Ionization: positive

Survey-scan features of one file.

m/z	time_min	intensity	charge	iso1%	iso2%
290.945	3.52	5.8e3	-	-	-
126.990	3.52	5.7e3	-	-	-
733.784	3.52	3.9e3	-	-	-
551.321	3.53	4.3e3	-	-	-
218.974	3.53	5.1e3	-	-	-
333.201	3.54	3.9e3	-	-	-
171.148	3.54	1.7e4	1	11	-
544.026	3.54	7.3e3	2	39	-
544.277	3.54	5.6e3	-	-	-
255.010	3.54	3.8e3	-	-	-
724.703	3.55	5.0e3	3	116	-
177.953	3.55	6.5e3	-	-	-
678.772	3.55	4.5e3	-	-	-
847.954	3.55	4.1e3	-	-	-
678.572	3.55	4.0e3	-	-	-
184.002	3.56	1.6e4	-	-	-
690.130	3.56	4.2e3	-	-	-
816.598	3.56	3.8e3	-	-	-
286.200	3.56	7.1e3	-	-	-
760.586	3.56	6.4e3	-	-	-
689.882	3.56	5.1e3	2	66	-
648.766	3.56	3.9e3	2	64	-
779.402	3.57	1.3e4	3	114	-
282.907	3.57	3.9e3	-	-	-
714.855	3.60	1.2e4	2	70	-
613.347	3.60	8.0e3	-	-	-
236.164	3.60	6.2e3	-	-	-
199.187	3.60	5.2e3	-	-	-
273.955	3.60	5.1e3	-	-	-
218.974	3.60	5.1e3	-	-	-
489.556	3.60	4.0e3	-	-	-
256.954	3.60	3.9e3	-	-	-
476.907	3.60	1.5e4	3	81	-
706.873	3.60	1.2e4	2	69	-
613.340	3.60	9.6e3	1	27	-
894.905	3.60	4.6e3	-	-	-
725.837	3.60	3.8e3	2	63	-
584.315	3.60	3.6e3	2	89	-
177.949	3.61	5.7e3	-	-	-
894.649	3.61	5.0e3	2	57	-
584.567	3.61	4.9e3	2	42	-
607.557	3.61	8.1e3	2	41	-
607.808	3.61	7.5e3	-	-	-
758.563	3.61	6.3e3	-	-	-
809.393	3.61	4.0e3	3	136	-
149.058	3.62	1.5e4	1	11	-
217.107	3.62	5.2e3	-	-	-
430.328	3.62	4.8e3	-	-	-
149.061	3.62	1.5e4	-	-	-
199.129	3.62	7.5e3	-	-	-
295.048	3.62	4.9e3	-	-	-
665.799	3.62	3.6e3	-	-	-
656.063	3.63	1.9e4	2	43	-
525.254	3.63	1.4e4	-	-	-
524.851	3.63	1.3e4	-	-	-
655.814	3.63	1.2e4	2	120	-
525.452	3.63	7.7e3	-	-	-
312.154	3.63	6.7e3	-	-	-
874.074	3.63	5.9e3	3	140	-
665.548	3.63	4.7e3	2	51	-
525.057	3.63	1.5e4	-	-	-
255.942	3.63	1.4e4	-	-	-
647.573	3.63	5.7e3	-	-	-
736.400	3.64	1.3e4	2	60	-
736.651	3.64	1.3e4	-	-	-
736.150	3.64	8.1e3	1	36	-
255.945	3.64	1.5e4	-	-	-
282.907	3.65	4.2e3	-	-	-
278.027	3.65	3.6e3	-	-	-
218.151	3.67	6.4e3	-	-	-
177.952	3.67	6.1e3	-	-	-
799.102	3.67	4.3e3	3	86	-
737.402	3.68	1.6e4	-	-	-
884.681	3.68	1.4e4	-	-	-
884.882	3.68	1.3e4	-	-	-
884.481	3.68	1.3e4	1	21	-
737.237	3.68	1.2e4	3	105	-
737.736	3.68	9.5e3	-	-	-
885.083	3.68	7.9e3	-	-	-
743.728	3.68	5.1e3	-	-	-
885.278	3.68	4.5e3	-	-	-
126.993	3.70	6.0e3	-	-	-
282.903	3.71	3.8e3	-	-	-
258.182	3.71	9.5e3	-	-	-
218.974	3.71	4.9e3	-	-	-
858.127	3.72	6.0e3	-	-	-
857.467	3.72	5.9e3	3	128	-
591.315	3.73	5.7e3	1	39	-
177.952	3.73	6.3e3	-	-	-
272.200	3.73	6.2e3	-	-	-
167.545	3.73	4.5e3	-	-	-
255.945	3.74	1.4e4	-	-	-
273.951	3.74	5.0e3	-	-	-
126.990	3.74	5.7e3	-	-	-
290.941	3.74	5.0e3	-	-	-
282.195	3.74	3.9e3	-	-	-
256.954	3.74	3.8e3	-	-	-
239.966	3.75	9.6e3	-	-	-
773.157	3.77	3.7e3	-	-	-
914.097	3.77	1.6e4	-	-	-
